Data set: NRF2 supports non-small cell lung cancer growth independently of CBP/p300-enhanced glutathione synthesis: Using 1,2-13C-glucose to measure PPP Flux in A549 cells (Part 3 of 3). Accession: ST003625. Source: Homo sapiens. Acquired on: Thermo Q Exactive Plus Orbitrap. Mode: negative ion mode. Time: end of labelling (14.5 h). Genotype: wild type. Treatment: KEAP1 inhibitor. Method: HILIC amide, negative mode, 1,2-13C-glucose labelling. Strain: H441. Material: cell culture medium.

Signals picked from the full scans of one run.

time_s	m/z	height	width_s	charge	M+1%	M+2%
145	248.846	3.8e5	7	-	-	-
145	82.040	1.1e5	7	-	-	-
146	116.971	8.2e4	2	-	-	-
146	143.063	1.1e5	3	-	-	-
146	98.023	7.9e5	2	-	-	-
147	109.039	2.6e5	3	-	-	-
147	107.035	2.0e5	1	-	-	-
147	145.050	1.6e5	1	-	-	-
147	131.034	1.1e5	1	-	-	-
147	105.044	1.1e5	5	-	-	-
147	101.023	6.4e5	2	-	-	-
147	116.933	1.9e5	2	-	-	-
148	249.096	1.8e5	2	-	-	-
148	125.899	9.0e4	3	-	-	-
148	91.029	7.5e5	2	-	-	-
148	116.024	2.2e5	7	-	-	-
148	107.035	1.6e5	1	-	-	-
148	118.040	1.1e5	2	-	-	-
148	120.055	1.0e5	1	-	-	-
148	98.023	8.2e5	2	-	-	-
148	136.025	7.7e4	3	-	-	-
149	130.991	8.4e5	7	-	-	-
149	125.899	8.3e4	2	-	-	-
149	116.933	1.9e5	3	-	-	-
149	173.045	9.8e4	6	-	-	-
150	249.100	3.5e5	4	-	-	-
150	66.017	1.8e5	30	-	-	-
150	129.990	9.7e4	28	-	-	-
151	125.899	1.4e5	5	-	-	-
151	248.846	3.0e5	4	-	-	-
152	107.035	1.2e5	1	-	-	-
152	92.024	1.1e5	5	-	-	-
152	187.060	2.0e5	4	-	-	-
153	169.833	3.8e5	2	-	-	-
153	117.054	9.8e4	7	-	-	-
154	249.100	3.3e5	4	-	-	-
154	248.952	1.0e5	3	-	-	-
154	248.998	7.7e4	5	-	-	-
154	87.044	1.6e5	30	-	-	-
154	123.055	2.8e5	39	-	-	-
154	97.003	7.3e4	2	-	-	-
155	220.032	1.3e5	3	-	-	-
155	114.030	8.4e4	3	-	-	-
155	157.036	7.8e5	4	1	5	-
155	95.024	1.2e5	36	-	-	-
156	125.899	1.0e5	4	-	-	-
156	91.029	5.8e5	9	-	-	-
156	357.061	1.8e5	3	1	35	-
156	354.086	1.2e5	9	-	-	-
156	173.081	7.9e4	8	-	-	-
157	130.991	7.2e5	5	-	-	-
157	98.023	6.6e5	7	-	-	-
157	242.043	2.6e5	6	-	-	-
157	217.020	9.5e4	5	-	-	-
157	215.023	2.9e5	5	-	-	-
157	116.971	8.4e4	3	-	-	-
157	106.040	5.2e5	1	-	-	-
158	181.071	1.5e5	3	-	-	-
158	248.846	2.9e5	4	-	-	-
159	106.040	7.2e5	1	-	-	-
159	300.181	2.2e5	3	-	-	-
159	116.971	1.1e5	4	-	-	-
160	125.899	8.3e4	3	-	-	-
160	136.059	4.8e5	3	-	-	-
160	187.060	1.1e5	3	-	-	-
161	155.107	9.2e4	54	-	-	-
161	105.988	8.3e4	5	-	-	-
161	130.991	7.3e5	2	-	-	-
161	249.100	3.0e5	4	-	-	-
161	160.934	2.4e5	26	-	-	-
161	125.898	1.0e5	6	-	-	-
161	298.070	2.1e5	5	-	-	-
161	300.067	1.0e5	8	-	-	-
161	171.077	9.0e4	10	-	-	-
162	173.117	7.4e4	4	-	-	-
162	126.904	1.5e5	31	-	-	-
162	98.023	6.0e5	17	-	-	-
162	215.067	4.8e5	8	1	9	-
162	286.912	3.7e5	61	-	-	-
162	119.946	2.7e5	12	-	-	-
162	159.914	9.4e4	3	-	-	-
162	151.025	7.4e5	4	1	6	-
162	134.893	6.9e5	3	-	-	-
162	248.846	3.0e5	4	-	-	-
163	325.089	4.9e5	6	1	17	-
163	214.021	1.0e5	3	-	-	-
163	253.217	8.7e4	10	-	-	-
163	106.040	8.9e5	1	-	-	-
164	103.039	2.5e5	3	-	-	-
164	130.991	7.2e5	2	-	-	-
164	115.002	2.1e5	36	-	-	-
164	302.055	1.8e5	15	-	-	-
164	249.100	2.8e5	7	-	-	-
165	106.040	8.7e5	1	-	-	-
165	107.035	8.2e4	1	-	-	-
165	189.040	8.0e4	2	-	-	-
165	91.029	7.3e5	10	-	-	-
165	172.097	2.2e5	3	-	-	-
166	116.933	2.2e5	20	-	-	-
166	310.902	1.2e5	14	-	-	-
167	130.991	6.8e5	2	-	-	-
167	118.926	2.7e5	23	-	-	-
167	248.850	1.7e5	2	-	-	-
167	99.924	1.6e5	7	-	-	-
167	251.059	7.3e4	10	-	-	-
168	125.899	1.1e5	7	-	-	-
168	86.023	1.1e5	9	-	-	-
168	101.932	8.0e4	2	-	-	-
168	99.007	7.7e4	2	-	-	-
168	140.985	6.7e5	5	-	-	-
168	100.932	5.4e5	3	-	-	-
168	225.113	4.0e5	4	1	16	-
168	103.039	2.0e5	3	-	-	-
168	61.989	1.5e5	4	-	-	-
168	122.974	1.4e5	15	-	-	-
168	116.971	1.2e5	7	-	-	-
168	187.009	1.1e5	4	-	-	-
169	112.984	5.8e5	97	-	-	-
169	188.971	2.9e5	3	-	-	-
169	144.922	1.7e5	3	-	-	-
169	165.021	1.5e5	5	-	-	-
169	134.893	6.7e5	12	-	-	-
169	248.845	2.9e5	3	-	-	-
169	61.971	2.1e5	3	-	-	-
169	190.883	1.5e5	63	-	-	-
169	116.886	7.6e4	3	-	-	-
169	95.975	1.0e5	3	-	-	-
170	130.991	6.6e5	2	-	-	-
170	99.007	7.7e4	3	-	-	-
170	116.931	9.2e4	2	-	-	-
171	129.029	1.7e5	11	-	-	-
171	309.033	1.6e5	2	-	-	-
171	325.311	9.4e4	4	-	-	-
171	248.952	9.1e4	8	-	-	-
171	130.050	8.5e4	3	-	-	-
171	137.009	8.1e4	10	-	-	-
171	134.063	3.9e5	2	-	-	-
171	132.056	3.0e5	3	-	-	-
171	185.011	1.0e5	14	-	-	-
171	217.070	8.4e4	3	-	-	-
172	133.060	2.6e5	3	-	-	-
172	249.102	2.2e5	3	-	-	-
172	118.029	2.0e5	35	-	-	-
172	61.019	1.8e5	5	-	-	-
172	60.031	1.4e5	3	-	-	-
172	116.034	1.1e5	4	-	-	-
172	234.993	1.0e5	2	-	-	-
172	220.045	8.8e4	2	-	-	-
172	203.044	2.1e5	11	-	-	-
172	61.971	2.1e5	5	-	-	-
172	187.041	1.6e5	5	-	-	-
172	99.007	1.0e5	4	-	-	-
173	73.028	5.7e5	61	-	-	-
173	93.034	1.1e5	7	-	-	-
173	176.008	8.0e4	13	-	-	-
173	130.991	6.8e5	23	-	-	-
173	171.946	2.7e5	14	-	-	-
173	249.097	2.4e5	2	-	-	-
173	247.013	2.1e5	16	-	-	-
173	189.048	1.4e5	5	-	-	-
173	146.982	1.1e5	6	-	-	-
173	252.978	1.1e5	7	-	-	-
173	157.011	8.0e4	11	-	-	-
173	116.969	9.6e4	6	-	-	-
173	245.974	9.2e4	7	-	-	-
173	287.911	8.3e4	4	-	-	-
173	126.018	8.2e4	8	-	-	-
173	298.060	8.1e4	13	-	-	-
173	188.949	7.5e4	6	-	-	-
174	110.035	1.6e5	30	-	-	-
174	92.033	4.9e5	5	-	-	-
174	106.040	3.8e5	1	-	-	-
174	119.946	2.6e5	16	-	-	-
174	144.029	1.9e5	12	-	-	-
174	249.020	9.3e4	10	-	-	-
174	173.953	1.3e5	13	-	-	-
174	178.842	8.8e4	3	-	-	-
175	174.001	1.7e5	12	-	-	-
175	201.037	2.1e5	11	-	-	-
175	91.002	1.2e5	12	-	-	-
175	91.059	9.0e4	2	-	-	-
175	141.091	9.1e4	16	-	-	-
175	125.899	1.3e5	7	-	-	-
176	173.033	1.8e5	14	-	-	-
176	134.046	3.9e5	28	-	-	-
176	171.026	3.4e5	17	-	-	-
176	227.059	9.8e4	10	-	-	-
176	82.028	2.0e5	38	-	-	-
176	91.033	8.6e4	2	-	-	-
177	62.003	1.7e5	3	-	-	-
177	215.128	1.1e5	4	-	-	-
177	125.899	1.5e5	2	-	-	-
177	128.009	7.9e4	19	-	-	-
177	218.103	4.1e5	3	1	12	-
177	281.099	2.1e5	2	-	-	-
177	262.989	1.8e5	16	-	-	-
177	267.233	7.3e4	14	-	-	-
178	248.847	2.5e5	6	-	-	-
178	116.886	9.5e4	10	-	-	-
178	116.933	2.3e5	12	-	-	-
